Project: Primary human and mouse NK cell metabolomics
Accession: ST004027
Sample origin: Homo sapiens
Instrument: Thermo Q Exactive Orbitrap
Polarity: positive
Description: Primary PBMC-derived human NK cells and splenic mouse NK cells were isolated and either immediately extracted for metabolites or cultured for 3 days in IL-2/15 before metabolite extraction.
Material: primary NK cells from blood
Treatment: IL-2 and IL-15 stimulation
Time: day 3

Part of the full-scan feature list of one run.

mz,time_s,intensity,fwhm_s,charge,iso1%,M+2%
185.117,1336,4.2e3,265,-,-,-
194.137,1336,3.0e3,37,-,-,-
200.950,1339,1.1e4,251,-,-,-
200.938,1339,9.6e3,376,-,-,-
278.915,1339,7.2e3,337,-,-,-
306.902,1339,4.4e3,50,-,-,-
116.107,1339,4.0e3,64,-,-,-
358.878,1339,3.7e3,20,-,-,-
416.870,1339,3.6e3,54,-,-,-
366.868,1339,3.4e3,23,-,-,-
162.045,1339,3.1e3,20,-,-,-
79.022,1342,7.4e4,27,-,-,-
140.971,1342,4.9e4,389,-,-,-
260.911,1342,1.1e4,389,-,-,-
220.943,1342,7.1e3,152,-,-,-
199.980,1342,5.6e3,230,-,-,-
340.881,1342,5.2e3,30,-,-,-
322.878,1342,4.4e3,60,-,-,-
137.025,1342,4.2e3,20,-,-,-
218.955,1342,3.8e3,57,-,-,-
169.097,1342,3.4e3,17,-,-,-
601.285,1342,3.3e3,44,-,-,-
216.959,1342,3.2e3,24,-,-,-
215.077,1342,2.9e3,47,-,-,-
121.019,1346,1.7e4,223,-,-,-
280.911,1346,5.6e3,379,-,-,-
127.017,1346,3.8e3,84,-,-,-
100.112,1346,3.1e3,50,-,-,-
177.091,1346,2.9e3,30,-,-,-
88.076,1349,6.5e4,17,-,-,-
174.947,1349,1.1e4,272,-,-,-
96.024,1349,9.4e3,196,-,-,-
178.962,1349,7.0e3,372,-,-,-
302.868,1349,3.7e3,27,-,-,-
240.122,1349,3.4e3,67,-,-,-
140.997,1352,1.7e4,333,-,-,-
88.040,1352,6.4e3,416,-,-,-
118.035,1352,3.8e3,87,-,-,-
242.914,1352,3.1e3,24,-,-,-
212.072,1356,5.1e3,23,-,-,-
